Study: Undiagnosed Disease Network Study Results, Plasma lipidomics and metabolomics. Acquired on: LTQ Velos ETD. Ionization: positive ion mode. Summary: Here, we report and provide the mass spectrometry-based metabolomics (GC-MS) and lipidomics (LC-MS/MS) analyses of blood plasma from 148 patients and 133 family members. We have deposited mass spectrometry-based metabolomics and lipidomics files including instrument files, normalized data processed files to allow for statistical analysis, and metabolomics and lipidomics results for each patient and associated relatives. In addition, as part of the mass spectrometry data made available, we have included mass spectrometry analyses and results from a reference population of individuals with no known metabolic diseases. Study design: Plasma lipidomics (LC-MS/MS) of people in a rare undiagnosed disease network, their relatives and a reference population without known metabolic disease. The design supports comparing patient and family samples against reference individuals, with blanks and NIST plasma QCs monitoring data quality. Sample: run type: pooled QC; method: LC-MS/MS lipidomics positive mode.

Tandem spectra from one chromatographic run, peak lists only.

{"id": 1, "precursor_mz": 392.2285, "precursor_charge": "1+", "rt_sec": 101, "mz": [375.180, 374.220, 99.017, 357.240, 113.071, 157.121, 169.204, 115.101, 123.150, 341.201, 127.109, 125.005, 101.092, 141.150, 111.141, 334.238, 329.304, 332.165], "abundance": [100, 76, 35, 30, 29, 28, 16, 14, 13, 13, 12, 12, 11, 10, 10, 10, 10, 9]}

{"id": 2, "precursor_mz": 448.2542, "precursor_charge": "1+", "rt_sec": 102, "mz": [431.204, 413.243, 318.202, 169.075, 430.366, 115.052, 98.992, 141.061, 371.205, 123.052, 113.085, 109.112, 97.046, 157.038, 204.017, 111.018, 385.178, 429.493], "abundance": [100, 28, 27, 26, 26, 19, 17, 15, 14, 14, 13, 13, 13, 12, 11, 10, 9, 9]}

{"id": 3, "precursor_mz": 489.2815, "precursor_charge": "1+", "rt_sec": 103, "mz": [471.305, 472.335, 480.750, 359.233, 429.270, 431.178, 453.266, 454.290, 401.377, 341.159, 391.083, 470.669, 369.191, 123.126, 443.309, 375.282, 283.187, 255.192], "abundance": [100, 99, 95, 31, 30, 24, 18, 18, 15, 14, 12, 12, 12, 12, 12, 11, 10, 10]}

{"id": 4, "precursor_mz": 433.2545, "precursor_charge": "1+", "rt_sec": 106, "mz": [417.226, 399.118, 416.397, 157.062, 99.082, 123.082, 113.021, 304.166, 141.060, 374.273, 115.129, 111.134, 97.067, 371.192, 389.272, 359.103, 215.128, 383.153], "abundance": [100, 44, 33, 16, 15, 15, 14, 13, 9, 9, 9, 8, 8, 8, 7, 7, 6, 6]}

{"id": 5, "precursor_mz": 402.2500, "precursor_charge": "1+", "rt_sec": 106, "mz": [385.278, 386.250, 329.220, 343.032, 283.269, 345.269, 271.190, 211.196, 368.310, 357.370, 123.052, 305.117, 358.226, 255.109, 367.346, 326.306, 315.202, 284.166], "abundance": [100, 99, 29, 21, 20, 18, 14, 14, 13, 12, 12, 11, 10, 10, 10, 8, 8, 8]}

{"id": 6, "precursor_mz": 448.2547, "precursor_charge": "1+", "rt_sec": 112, "mz": [431.224, 318.301, 413.237, 430.228, 169.157, 99.088, 115.052, 123.115, 97.072, 371.205, 113.056, 157.015, 109.051, 204.202, 301.170, 125.071, 381.317, 141.112], "abundance": [100, 37, 23, 23, 23, 19, 15, 14, 13, 13, 13, 11, 10, 8, 7, 7, 7, 7]}

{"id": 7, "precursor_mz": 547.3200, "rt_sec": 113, "mz": [529.474, 530.279, 528.804, 417.207, 512.292, 487.311, 489.319, 449.167, 459.267, 471.336, 373.310, 501.476, 503.364, 343.289, 361.243, 515.418, 341.237, 443.281], "abundance": [100, 71, 52, 46, 41, 34, 25, 23, 16, 12, 12, 12, 11, 11, 11, 10, 10, 9]}

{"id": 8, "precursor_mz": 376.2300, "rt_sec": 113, "mz": [359.119, 341.089, 157.042, 99.015, 376.231, 358.151, 97.025, 115.041, 169.082, 113.142, 299.150, 123.014, 111.062, 331.127, 101.139, 153.106, 141.112, 313.155], "abundance": [100, 45, 39, 31, 19, 14, 10, 8, 7, 7, 7, 6, 6, 5, 4, 4, 4, 4]}

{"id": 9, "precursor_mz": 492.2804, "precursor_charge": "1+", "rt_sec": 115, "mz": [474.446, 492.275, 475.232, 362.143, 457.299, 432.276, 157.056, 123.100, 113.126, 111.144, 139.047, 115.080, 473.320, 415.365, 456.310, 141.107, 417.229, 153.160], "abundance": [100, 84, 72, 39, 30, 28, 20, 20, 19, 15, 13, 13, 11, 11, 10, 10, 9, 9]}

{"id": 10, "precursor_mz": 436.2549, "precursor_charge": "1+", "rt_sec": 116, "mz": [419.217, 418.258, 401.202, 99.054, 157.079, 376.231, 113.010, 101.129, 97.085, 123.148, 377.105, 306.121, 417.463, 400.270, 115.110, 111.049, 141.104, 349.219], "abundance": [100, 97, 44, 38, 37, 31, 29, 28, 24, 24, 23, 20, 20, 19, 18, 18, 17, 13]}

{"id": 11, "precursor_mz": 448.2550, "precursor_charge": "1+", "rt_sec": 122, "mz": [431.198, 318.156, 413.251, 430.248, 169.151, 99.023, 371.255, 115.030, 123.124, 113.123, 204.063, 157.124, 109.045, 141.135, 385.283, 111.104, 381.299, 125.024], "abundance": [100, 39, 34, 27, 25, 22, 17, 17, 14, 14, 13, 13, 12, 12, 11, 10, 9, 8]}

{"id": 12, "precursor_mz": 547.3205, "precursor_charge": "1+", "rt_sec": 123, "mz": [529.391, 530.323, 417.195, 528.569, 487.236, 512.260, 489.266, 449.081, 459.342, 473.244, 501.321, 484.309, 427.195, 431.319, 503.281, 511.363, 361.100, 485.265], "abundance": [100, 82, 46, 31, 30, 29, 26, 17, 16, 15, 14, 13, 12, 12, 12, 12, 11, 11]}

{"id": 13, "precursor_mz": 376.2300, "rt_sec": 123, "mz": [359.162, 157.062, 341.153, 99.057, 358.156, 97.090, 169.117, 113.130, 111.135, 115.090, 331.309, 299.207, 141.176, 125.161, 123.095, 301.182, 313.171, 139.009], "abundance": [100, 53, 39, 32, 19, 12, 10, 9, 7, 7, 7, 7, 6, 6, 5, 5, 4, 4]}

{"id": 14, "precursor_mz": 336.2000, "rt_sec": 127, "mz": [318.279, 319.257, 300.308, 123.109, 115.135, 113.123, 294.263, 248.255, 301.242, 278.194, 290.268, 101.082, 292.276, 164.181, 327.089, 274.210, 141.057, 99.072], "abundance": [100, 43, 14, 11, 10, 10, 8, 8, 8, 7, 7, 7, 6, 6, 6, 6, 5, 5]}

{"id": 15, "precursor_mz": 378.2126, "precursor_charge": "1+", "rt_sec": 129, "mz": [361.262, 360.255, 157.066, 115.154, 248.276, 343.290, 141.140, 113.112, 100.991, 123.120, 318.150, 315.253, 311.225, 139.153, 155.156, 142.171, 125.062, 342.416], "abundance": [100, 79, 74, 62, 49, 45, 38, 37, 28, 23, 18, 18, 17, 16, 15, 13, 13, 12]}

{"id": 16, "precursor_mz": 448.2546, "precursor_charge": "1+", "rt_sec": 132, "mz": [431.241, 430.429, 318.222, 413.066, 169.095, 115.102, 99.086, 371.285, 157.059, 113.014, 204.133, 109.068, 123.167, 97.079, 141.095, 381.316, 397.183, 125.093], "abundance": [100, 34, 30, 30, 26, 18, 17, 15, 15, 14, 14, 14, 13, 12, 10, 10, 9, 8]}

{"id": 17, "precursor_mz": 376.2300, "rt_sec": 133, "mz": [359.178, 157.077, 341.217, 99.056, 358.168, 113.068, 299.156, 97.060, 115.020, 331.080, 141.015, 123.144, 325.184, 359.894, 125.161, 111.054, 169.082, 126.932], "abundance": [100, 43, 37, 29, 28, 10, 9, 8, 7, 7, 6, 6, 6, 5, 5, 5, 5, 5]}

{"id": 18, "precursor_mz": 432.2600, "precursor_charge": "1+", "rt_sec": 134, "mz": [415.217, 397.270, 414.442, 355.209, 113.058, 99.038, 369.131, 381.212, 157.108, 123.032, 387.289, 153.098, 127.141, 423.659, 424.347, 171.123, 302.155, 111.091], "abundance": [100, 11, 10, 5, 4, 4, 4, 4, 4, 4, 3, 3, 3, 3, 3, 3, 3, 3]}

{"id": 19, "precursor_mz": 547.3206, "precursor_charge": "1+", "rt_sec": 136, "mz": [547.315, 529.312, 530.229, 515.263, 538.899, 417.213, 528.659, 301.116, 512.348, 459.379, 489.290, 487.396, 503.381, 511.227, 229.121, 538.111, 416.131, 483.293], "abundance": [100, 58, 53, 21, 17, 16, 12, 11, 10, 10, 9, 9, 8, 8, 7, 6, 5, 5]}

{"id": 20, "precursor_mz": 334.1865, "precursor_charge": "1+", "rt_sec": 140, "mz": [317.177, 316.200, 115.032, 101.131, 97.101, 274.263, 113.061, 171.224, 169.162, 299.121, 149.089, 139.101, 109.023, 99.118, 157.107, 288.179, 167.146, 203.992], "abundance": [100, 87, 43, 34, 32, 26, 24, 24, 24, 20, 16, 15, 15, 15, 14, 12, 12, 11]}

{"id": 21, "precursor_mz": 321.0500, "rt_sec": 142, "mz": [195.038, 303.198, 277.128, 289.169, 275.224, 249.104, 285.156, 263.186, 261.165, 165.100, 304.197, 293.189, 279.190, 245.229, 179.167, 164.171, 209.028, 288.164], "abundance": [100, 56, 12, 10, 9, 7, 6, 6, 5, 5, 5, 4, 4, 3, 3, 3, 3, 3]}

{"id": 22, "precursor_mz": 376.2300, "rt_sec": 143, "mz": [359.153, 157.020, 341.088, 358.068, 99.013, 97.113, 113.032, 169.095, 141.086, 115.094, 331.380, 313.283, 109.065, 111.143, 123.150, 101.088, 155.104, 299.178], "abundance": [100, 57, 41, 41, 36, 12, 12, 8, 7, 6, 6, 6, 6, 6, 6, 5, 5, 5]}

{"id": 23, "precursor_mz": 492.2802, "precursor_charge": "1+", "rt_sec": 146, "mz": [474.395, 475.265, 432.214, 362.193, 457.356, 460.252, 483.534, 473.350, 415.226, 157.135, 439.279, 113.053, 123.046, 456.378, 387.278, 141.072, 404.417, 125.061], "abundance": [100, 85, 40, 38, 27, 25, 20, 20, 17, 17, 16, 16, 16, 12, 11, 11, 11, 9]}

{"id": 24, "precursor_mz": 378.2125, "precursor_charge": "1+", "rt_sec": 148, "mz": [346.305, 360.319, 361.218, 99.003, 111.088, 248.081, 157.095, 334.372, 115.087, 97.047, 113.105, 123.137, 101.100, 155.089, 141.140, 332.271, 302.370, 238.175], "abundance": [100, 75, 63, 51, 47, 47, 45, 42, 35, 33, 33, 29, 24, 21, 20, 19, 17, 17]}

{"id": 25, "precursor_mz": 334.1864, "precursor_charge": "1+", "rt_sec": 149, "mz": [317.190, 316.155, 97.093, 169.125, 101.081, 157.007, 167.054, 109.108, 113.122, 171.175, 115.110, 111.099, 298.180, 131.147, 149.113, 267.232, 145.068, 301.207], "abundance": [100, 51, 35, 33, 29, 27, 27, 23, 23, 18, 17, 13, 13, 12, 12, 9, 8, 8]}

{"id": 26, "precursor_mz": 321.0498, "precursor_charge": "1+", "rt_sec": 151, "mz": [195.024, 303.199, 165.009, 263.239, 285.291, 261.224, 289.235, 209.087, 233.069, 275.251, 302.339], "abundance": [100, 23, 6, 5, 4, 4, 4, 3, 3, 3, 3]}

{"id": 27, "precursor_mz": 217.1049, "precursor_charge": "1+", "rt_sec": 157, "mz": [173.123, 199.200, 176.061, 175.178, 155.184, 189.169, 158.143, 161.192, 159.117, 129.054, 123.158], "abundance": [100, 84, 42, 29, 24, 21, 20, 12, 10, 8, 5]}

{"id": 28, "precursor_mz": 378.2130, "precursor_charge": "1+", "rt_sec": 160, "mz": [361.209, 360.086, 346.242, 99.062, 113.010, 290.318, 157.107, 115.154, 97.101, 101.073, 318.158, 248.089, 141.122, 123.073, 304.133, 343.161, 220.150, 142.137], "abundance": [100, 75, 67, 47, 47, 46, 40, 39, 32, 30, 29, 21, 21, 18, 18, 17, 16, 15]}

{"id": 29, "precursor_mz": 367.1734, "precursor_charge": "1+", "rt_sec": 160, "mz": [237.076, 307.096, 285.041, 349.198, 123.007, 137.019, 279.172, 293.129, 265.100, 253.092, 309.125, 267.166, 295.149, 179.032, 195.035, 321.215, 193.097, 181.059], "abundance": [100, 53, 46, 43, 37, 35, 33, 32, 24, 24, 16, 16, 15, 14, 13, 13, 13, 12]}

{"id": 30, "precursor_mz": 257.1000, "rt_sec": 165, "mz": [239.096, 175.049, 211.189, 159.130, 197.115, 117.108, 240.184, 151.047, 213.116, 225.156, 229.197, 150.115, 169.135, 127.062, 221.196, 125.052, 195.096, 183.132], "abundance": [100, 79, 43, 41, 21, 21, 20, 19, 17, 16, 16, 14, 11, 10, 10, 10, 10, 9]}

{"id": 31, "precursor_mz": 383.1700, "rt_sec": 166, "mz": [365.221, 253.074, 301.082, 295.124, 137.034, 323.103, 123.022, 251.113, 325.223, 351.194, 179.033, 195.080, 309.217, 267.153, 209.118, 281.197, 181.123, 269.209], "abundance": [100, 99, 79, 67, 58, 49, 47, 30, 27, 24, 22, 22, 20, 20, 18, 18, 17, 16]}

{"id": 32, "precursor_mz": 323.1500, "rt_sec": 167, "mz": [323.154, 305.189, 263.135, 209.098, 193.160, 235.148, 223.100, 265.220, 123.075, 277.138, 137.070, 291.207, 175.078, 279.146, 251.183, 287.236, 221.227, 261.185], "abundance": [100, 30, 27, 14, 10, 8, 8, 7, 7, 4, 4, 4, 4, 4, 3, 3, 3, 3]}

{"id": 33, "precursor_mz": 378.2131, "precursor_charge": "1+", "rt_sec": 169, "mz": [361.225, 360.246, 97.078, 113.130, 99.027, 141.126, 343.260, 318.235, 115.151, 157.164, 111.127, 346.200, 238.188, 248.066, 302.289, 290.320, 334.243, 363.228], "abundance": [100, 83, 42, 40, 38, 34, 33, 32, 30, 27, 27, 25, 20, 17, 17, 17, 14, 12]}

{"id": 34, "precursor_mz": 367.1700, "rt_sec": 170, "mz": [367.174, 123.042, 237.110, 307.152, 193.084, 137.058, 253.105, 279.157, 265.141, 181.084, 209.079, 207.099, 321.162, 279.121, 293.137, 251.126, 335.174, 285.184], "abundance": [100, 17, 12, 7, 7, 6, 5, 5, 5, 4, 3, 3, 3, 3, 2, 2, 2, 2]}

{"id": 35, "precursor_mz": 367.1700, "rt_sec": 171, "mz": [349.244, 237.142, 307.184, 123.120, 321.315, 253.158, 279.141, 137.050, 293.061, 309.170, 335.198, 267.177, 207.086, 265.141, 331.224, 285.140, 193.080, 195.077], "abundance": [100, 79, 66, 34, 34, 30, 29, 28, 27, 24, 22, 21, 21, 19, 19, 17, 17, 15]}

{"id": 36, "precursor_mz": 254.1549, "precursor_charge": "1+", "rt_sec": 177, "mz": [222.129, 236.122, 221.123, 254.156, 162.107, 235.116, 161.101, 135.097, 134.090, 237.129, 190.103, 194.112, 167.123, 189.097, 181.100], "abundance": [100, 52, 32, 17, 12, 12, 10, 9, 8, 8, 5, 4, 3, 2, 2]}

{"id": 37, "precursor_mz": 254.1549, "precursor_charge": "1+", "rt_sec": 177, "mz": [222.149, 221.192, 236.151], "abundance": [100, 33, 12]}

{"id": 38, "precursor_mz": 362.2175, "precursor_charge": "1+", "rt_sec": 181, "mz": [345.207, 344.323, 99.056, 97.126, 101.128, 157.062, 332.263, 330.253, 327.246, 114.962, 302.251, 111.134, 215.213, 141.159, 331.285, 326.386, 304.206, 171.132], "abundance": [100, 33, 20, 16, 13, 12, 11, 10, 9, 9, 9, 9, 9, 6, 6, 5, 5, 5]}

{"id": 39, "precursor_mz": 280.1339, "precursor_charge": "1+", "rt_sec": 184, "mz": [280.134, 219.107, 220.113, 218.101, 248.108, 247.102, 164.101, 203.112, 215.076, 233.086, 205.091, 216.082, 221.121, 187.081, 188.088], "abundance": [100, 33, 10, 7, 3, 2, 2, 1, 1, 1, 1, 1, 1, 1, 1]}

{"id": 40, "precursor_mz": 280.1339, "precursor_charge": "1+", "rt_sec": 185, "mz": [248.111, 247.106, 261.257, 262.269, 219.153, 220.105], "abundance": [100, 42, 7, 7, 6, 3]}

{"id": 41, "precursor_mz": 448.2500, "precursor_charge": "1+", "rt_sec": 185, "mz": [431.197, 430.418, 413.213, 318.276, 393.186, 169.046, 123.126, 157.110, 416.254, 371.244, 113.059, 99.063, 141.104, 97.107, 111.066, 114.984, 187.149, 109.048], "abundance": [100, 57, 31, 30, 28, 23, 17, 16, 14, 14, 14, 13, 11, 11, 10, 10, 9, 9]}

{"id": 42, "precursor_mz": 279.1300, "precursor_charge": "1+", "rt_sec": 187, "mz": [279.128, 219.107, 218.101, 203.112, 247.102, 164.101, 188.088, 163.094, 175.117, 220.115], "abundance": [100, 17, 12, 4, 4, 1, 1, 1, 1, 1]}

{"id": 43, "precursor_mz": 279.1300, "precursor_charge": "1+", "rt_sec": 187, "mz": [261.138, 247.095, 219.140, 221.169, 205.136, 243.192, 246.223, 217.881, 179.191, 151.149, 251.126, 137.127, 125.139, 153.170, 235.230], "abundance": [100, 40, 16, 14, 10, 9, 8, 7, 7, 6, 6, 5, 5, 5, 5]}

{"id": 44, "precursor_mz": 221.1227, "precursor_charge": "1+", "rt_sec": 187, "mz": [189.134, 203.142, 175.196, 161.119, 164.103, 179.145, 163.143, 180.147, 165.099, 133.133, 123.154, 203.917, 188.178, 109.144, 125.123, 151.162, 113.133, 111.123], "abundance": [100, 69, 17, 13, 11, 7, 7, 6, 4, 4, 4, 4, 4, 3, 3, 3, 3, 2]}

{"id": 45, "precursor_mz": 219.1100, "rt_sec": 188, "mz": [201.126, 177.209, 191.176, 159.124, 161.202, 173.179, 175.224, 163.175, 149.197, 187.150, 178.064, 109.131, 135.101, 147.173, 202.172, 143.132, 133.139, 183.206], "abundance": [100, 34, 33, 22, 20, 18, 16, 12, 11, 10, 9, 5, 5, 4, 3, 3, 3, 3]}

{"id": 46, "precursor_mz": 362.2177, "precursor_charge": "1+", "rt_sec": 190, "mz": [345.153, 344.119, 99.127, 113.073, 332.162, 331.182, 157.204, 97.071, 141.052, 123.131, 115.139, 302.228, 304.261, 330.219, 232.283, 299.296, 101.131, 303.151], "abundance": [100, 22, 19, 18, 16, 11, 11, 10, 9, 7, 7, 7, 6, 6, 6, 6, 6, 5]}

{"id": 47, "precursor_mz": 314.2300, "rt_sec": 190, "mz": [255.157, 282.133, 281.150, 85.015, 297.130, 153.132, 296.220, 280.126, 279.262, 135.180, 169.174, 269.178, 254.262], "abundance": [100, 41, 40, 20, 15, 11, 10, 7, 4, 2, 2, 2, 2]}

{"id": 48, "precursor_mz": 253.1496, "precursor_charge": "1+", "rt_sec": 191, "mz": [180.096, 221.123, 164.101, 253.149, 189.096, 181.104, 190.104], "abundance": [100, 94, 40, 21, 17, 3, 2]}

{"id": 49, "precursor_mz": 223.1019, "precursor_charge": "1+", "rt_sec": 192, "mz": [195.136, 205.080, 191.125, 163.091, 177.202, 194.109, 165.152, 190.178, 113.152, 187.206, 181.171], "abundance": [100, 28, 15, 6, 5, 4, 4, 4, 3, 2, 2]}

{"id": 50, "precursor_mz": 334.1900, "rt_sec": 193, "mz": [317.191, 316.182, 101.053, 97.116, 169.069, 171.154, 109.127, 113.006, 157.114, 99.124, 167.129, 274.279, 332.194, 123.086, 306.378, 302.144, 141.133, 149.151], "abundance": [100, 40, 29, 25, 19, 18, 17, 16, 14, 12, 12, 12, 11, 11, 10, 10, 9, 9]}

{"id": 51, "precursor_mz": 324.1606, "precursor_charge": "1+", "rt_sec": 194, "mz": [324.161, 291.128, 260.108, 263.133, 294.150, 292.134, 259.102, 232.114, 231.107, 208.127, 217.103, 233.122, 290.122, 216.096, 264.140, 178.116, 230.100], "abundance": [100, 79, 20, 19, 12, 12, 9, 9, 6, 6, 5, 4, 3, 2, 2, 2, 2]}

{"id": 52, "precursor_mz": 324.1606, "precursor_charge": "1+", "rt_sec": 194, "mz": [291.104, 306.222, 263.112, 292.199, 294.101, 305.210, 264.146, 307.255, 296.228, 260.073, 278.287, 210.048], "abundance": [100, 18, 14, 11, 11, 8, 5, 5, 4, 3, 2, 2]}

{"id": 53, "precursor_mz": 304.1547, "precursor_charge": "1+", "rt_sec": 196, "mz": [182.144, 287.158, 269.114, 169.126, 272.160, 95.004, 215.218, 113.084, 244.047], "abundance": [100, 37, 8, 4, 2, 2, 2, 2, 2]}

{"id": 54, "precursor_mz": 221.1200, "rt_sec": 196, "mz": [203.194, 189.108, 175.118, 161.082, 180.142, 164.157, 193.100, 163.138, 179.218, 165.170, 109.119, 113.015, 181.162, 177.131, 147.149, 125.121, 149.105, 190.133], "abundance": [100, 88, 29, 19, 18, 17, 15, 15, 10, 7, 7, 6, 6, 5, 4, 4, 3, 3]}

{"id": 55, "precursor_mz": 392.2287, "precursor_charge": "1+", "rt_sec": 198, "mz": [375.190, 374.268, 357.175, 99.040, 112.998, 157.141, 360.277, 97.130, 262.062, 171.135, 329.266, 332.343, 341.116, 384.074, 356.330, 101.073, 115.056, 123.072], "abundance": [100, 60, 44, 24, 21, 19, 18, 16, 13, 13, 10, 9, 8, 8, 8, 8, 8, 8]}

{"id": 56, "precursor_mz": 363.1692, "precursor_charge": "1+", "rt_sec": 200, "mz": [332.181, 330.142, 304.245, 331.306, 345.205, 319.279, 303.269, 346.227, 305.177, 333.242, 327.357, 123.131, 335.326, 263.195, 275.291], "abundance": [100, 35, 29, 28, 24, 15, 10, 5, 5, 4, 4, 4, 3, 3, 2]}

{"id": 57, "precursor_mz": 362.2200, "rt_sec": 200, "mz": [332.179, 345.303, 331.222, 330.176, 344.303, 304.155, 99.058, 327.256, 319.224, 303.212, 232.258, 157.045, 329.149, 348.213, 271.952, 95.085, 302.210, 139.128], "abundance": [100, 82, 77, 28, 27, 21, 17, 12, 10, 8, 8, 8, 6, 6, 5, 5, 5, 5]}

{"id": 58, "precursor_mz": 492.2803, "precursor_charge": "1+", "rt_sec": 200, "mz": [492.274, 475.229, 474.303, 362.178, 432.290, 457.242, 157.141, 113.049, 456.559, 460.277, 123.112, 114.967, 415.207, 425.287, 483.924, 248.122, 429.291, 417.339], "abundance": [100, 49, 43, 20, 15, 13, 12, 10, 9, 9, 8, 6, 6, 6, 5, 5, 5, 4]}

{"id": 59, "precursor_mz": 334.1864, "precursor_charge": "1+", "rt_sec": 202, "mz": [317.180, 316.150, 171.095, 101.141, 115.096, 112.977, 157.153, 299.180, 169.151, 302.159, 111.003, 123.070, 109.046, 149.195, 167.090, 139.137, 274.266, 99.037], "abundance": [100, 58, 35, 29, 22, 21, 20, 17, 16, 15, 15, 13, 13, 13, 12, 11, 11, 10]}

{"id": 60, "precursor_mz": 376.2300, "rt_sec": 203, "mz": [359.226, 157.084, 341.291, 99.028, 358.421, 97.090, 123.109, 362.276, 169.089, 115.033, 111.109, 113.131, 316.288, 301.221, 101.130, 299.199, 246.229, 141.047], "abundance": [100, 43, 31, 30, 27, 10, 8, 8, 7, 7, 6, 6, 6, 5, 5, 5, 4, 4]}
